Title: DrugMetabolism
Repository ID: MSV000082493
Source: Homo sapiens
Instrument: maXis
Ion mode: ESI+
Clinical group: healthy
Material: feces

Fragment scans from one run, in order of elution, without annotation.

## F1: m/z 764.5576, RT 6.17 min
peakList:
  108.082: 23
  117.087: 100
  137.104: 48
  157.120: 41
  166.126: 38
  175.131: 85
  195.145: 17
  204.153: 27
  233.174: 96
  262.195: 59
  291.216: 49
  291.721: 17
  292.218: 17
  320.238: 19

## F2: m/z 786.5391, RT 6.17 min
peakList:
  157.122: 5
  186.121: 3
  273.187: 3
  337.104: 4
  366.090: 3
  366.146: 4
  439.314: 3
  445.271: 3
  505.340: 3
  681.070: 3
  783.882: 5
  784.200: 4
  784.865: 5
  786.536: 100

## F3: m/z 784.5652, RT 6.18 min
peakList:
  117.085: 43
  175.129: 38
  185.116: 34
  215.144: 39
  224.163: 45
  229.147: 36
  337.103: 100
  337.245: 36
  365.136: 87
  366.033: 43
  732.838: 41
  775.598: 46
  780.441: 39
  782.592: 41

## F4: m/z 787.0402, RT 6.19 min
peakList:
  99.071: 2
  175.132: 2
  233.171: 3
  244.166: 4
  273.182: 2
  311.908: 3
  447.297: 4
  689.425: 3
  712.165: 2
  783.883: 6
  784.561: 4
  785.071: 3
  785.528: 29
  787.041: 100

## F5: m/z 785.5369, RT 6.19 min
peakList:
  117.086: 17
  204.149: 12
  273.191: 14
  331.228: 16
  365.134: 19
  374.701: 13
  447.293: 17
  574.850: 13
  679.461: 16
  717.773: 12
  782.197: 14
  782.245: 12
  783.543: 14
  785.530: 100

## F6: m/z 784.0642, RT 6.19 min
peakList:
  99.041: 63
  166.134: 69
  186.123: 67
  233.172: 79
  244.167: 79
  313.207: 81
  331.230: 100
  365.135: 65
  487.323: 65
  505.343: 73
  625.200: 63
  740.925: 88
  781.189: 56
  782.205: 71

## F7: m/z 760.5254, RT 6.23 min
peakList:
  87.039: 28
  99.077: 46
  108.083: 76
  115.070: 22
  117.087: 90
  137.102: 51
  166.125: 70
  175.131: 100
  195.150: 30
  204.153: 44
  233.174: 81
  262.194: 54
  291.214: 26
  483.355: 21

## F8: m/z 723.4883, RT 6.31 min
peakList:
  99.077: 7
  175.140: 9
  383.140: 9
  495.266: 26
  551.332: 26
  552.329: 10
  607.394: 39
  608.392: 18
  609.406: 7
  663.455: 100
  664.454: 39
  665.458: 11
  685.436: 49
  686.443: 11

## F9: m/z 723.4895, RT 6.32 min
peakList:
  175.133: 8
  439.208: 10
  495.265: 18
  496.271: 6
  551.329: 39
  552.335: 9
  607.389: 47
  608.388: 14
  663.452: 100
  664.457: 53
  665.464: 13
  666.469: 6
  685.437: 39
  686.439: 16

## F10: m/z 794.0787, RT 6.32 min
peakList:
  99.075: 34
  101.095: 26
  108.082: 38
  115.072: 45
  117.087: 57
  137.103: 76
  157.117: 41
  166.126: 22
  175.132: 100
  204.152: 60
  233.175: 71
  234.178: 36
  262.198: 36
  425.306: 21

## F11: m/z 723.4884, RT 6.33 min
peakList:
  117.087: 9
  439.205: 10
  495.264: 26
  496.276: 9
  551.329: 37
  552.332: 11
  607.393: 48
  608.394: 19
  609.406: 6
  663.453: 100
  664.456: 55
  665.456: 13
  685.436: 38
  686.439: 10

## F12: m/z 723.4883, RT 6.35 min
peakList:
  383.142: 5
  439.201: 6
  495.266: 27
  496.268: 5
  551.325: 34
  552.333: 11
  607.390: 44
  608.397: 15
  609.399: 4
  663.452: 100
  664.454: 50
  665.466: 16
  685.436: 27
  686.438: 12

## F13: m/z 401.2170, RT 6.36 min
peakList:
  115.959: 23
  152.983: 9
  315.984: 10
  322.955: 8
  324.654: 9
  352.678: 100
  353.185: 33
  353.680: 24
  354.181: 10
  367.993: 12
  378.991: 9
  382.212: 9
  389.708: 21
  399.310: 18

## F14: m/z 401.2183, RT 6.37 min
peakList:
  117.953: 19
  139.072: 11
  327.987: 12
  348.997: 14
  352.677: 100
  353.172: 35
  353.673: 69
  354.175: 22
  368.003: 31
  378.002: 21
  378.992: 25
  389.705: 29
  390.206: 15
  399.309: 20

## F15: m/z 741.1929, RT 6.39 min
peakList:
  167.055: 16
  239.097: 18
  281.049: 38
  299.061: 100
  300.061: 31
  301.057: 25
  355.066: 39
  359.033: 40
  415.033: 26
  429.089: 42
  431.096: 21
  503.105: 78
  504.106: 31
  505.108: 17

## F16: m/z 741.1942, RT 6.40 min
peakList:
  225.044: 10
  239.093: 18
  281.052: 21
  299.063: 100
  300.064: 41
  355.071: 22
  356.068: 13
  359.031: 20
  416.036: 9
  429.091: 33
  430.087: 28
  503.107: 55
  504.110: 27
  505.102: 22

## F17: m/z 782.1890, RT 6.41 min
peakList:
  117.085: 25
  123.088: 20
  175.129: 40
  217.104: 17
  224.169: 22
  225.059: 18
  233.176: 20
  262.035: 15
  299.070: 22
  355.074: 18
  371.102: 24
  373.094: 16
  777.194: 16
  782.192: 100

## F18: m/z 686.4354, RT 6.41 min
peakList:
  117.087: 5
  137.105: 5
  173.082: 8
  224.161: 6
  233.080: 6
  233.165: 6
  327.958: 5
  332.193: 5
  337.105: 11
  365.116: 5
  564.311: 7
  574.435: 5
  649.462: 5
  686.438: 100

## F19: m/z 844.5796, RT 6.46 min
peakList:
  117.094: 10
  157.121: 10
  175.136: 12
  233.176: 15
  261.043: 10
  282.218: 12
  319.151: 9
  834.096: 9
  841.542: 10
  841.591: 19
  842.095: 13
  842.239: 9
  842.608: 12
  844.586: 100

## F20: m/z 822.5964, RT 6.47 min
peakList:
  108.081: 48
  115.071: 37
  117.088: 78
  137.101: 32
  157.117: 33
  159.135: 26
  166.128: 41
  175.131: 100
  204.153: 41
  215.163: 23
  233.173: 53
  262.195: 55
  291.214: 35
  349.260: 38

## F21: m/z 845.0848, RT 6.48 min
peakList:
  115.070: 5
  158.991: 6
  215.162: 4
  218.181: 5
  228.023: 6
  302.706: 4
  322.225: 5
  425.226: 5
  531.274: 5
  701.165: 6
  841.904: 6
  842.604: 10
  843.570: 45
  845.082: 100

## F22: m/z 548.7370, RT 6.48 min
peakList:
  99.079: 59
  108.083: 100
  115.957: 28
  117.093: 47
  159.135: 24
  175.132: 53
  193.015: 40
  234.153: 25
  324.084: 34
  338.109: 31
  353.326: 25
  384.735: 27
  517.816: 38
  524.403: 28

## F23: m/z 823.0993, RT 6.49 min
peakList:
  99.077: 42
  101.091: 28
  115.072: 21
  117.089: 54
  137.104: 58
  157.121: 26
  166.125: 26
  175.131: 100
  204.154: 72
  233.173: 88
  262.193: 39
  291.214: 53
  349.260: 23
  425.306: 22

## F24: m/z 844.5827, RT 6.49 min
peakList:
  156.098: 4
  157.116: 4
  173.115: 4
  175.131: 4
  185.109: 4
  215.141: 7
  301.689: 5
  338.107: 5
  470.272: 5
  764.548: 4
  795.550: 4
  832.254: 5
  840.475: 4
  844.583: 100

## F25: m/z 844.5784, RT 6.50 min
peakList:
  175.128: 3
  215.158: 4
  233.175: 4
  302.210: 3
  365.139: 3
  418.309: 3
  563.378: 8
  621.424: 3
  672.917: 3
  841.615: 4
  842.107: 7
  842.472: 3
  842.596: 8
  844.580: 100

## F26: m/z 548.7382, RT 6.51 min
peakList:
  79.062: 44
  108.080: 84
  115.072: 100
  117.089: 81
  137.105: 43
  175.133: 86
  178.990: 42
  195.145: 43
  196.157: 49
  233.172: 62
  247.245: 38
  251.179: 43
  425.187: 38
  435.714: 44

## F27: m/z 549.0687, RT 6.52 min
peakList:
  99.079: 61
  108.080: 100
  115.071: 62
  116.074: 23
  117.086: 97
  137.098: 35
  163.084: 23
  166.120: 28
  175.132: 78
  195.146: 24
  231.162: 35
  233.169: 55
  291.215: 24
  425.312: 42

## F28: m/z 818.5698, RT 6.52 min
peakList:
  101.091: 21
  108.083: 36
  117.086: 52
  137.106: 28
  157.121: 28
  166.126: 36
  175.132: 76
  195.146: 23
  204.153: 40
  233.175: 100
  262.193: 31
  291.215: 56
  309.228: 22
  349.248: 26

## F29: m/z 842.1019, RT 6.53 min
peakList:
  108.081: 33
  117.088: 55
  177.116: 34
  215.154: 45
  302.196: 36
  390.247: 33
  425.309: 35
  447.294: 47
  521.313: 34
  621.407: 45
  652.186: 34
  766.037: 34
  837.201: 51
  842.101: 100

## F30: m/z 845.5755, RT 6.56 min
peakList:
  99.076: 23
  233.175: 16
  244.171: 19
  302.204: 14
  337.109: 16
  371.101: 13
  436.335: 20
  642.392: 17
  816.698: 18
  841.236: 32
  841.906: 24
  842.105: 20
  843.585: 13
  845.580: 100
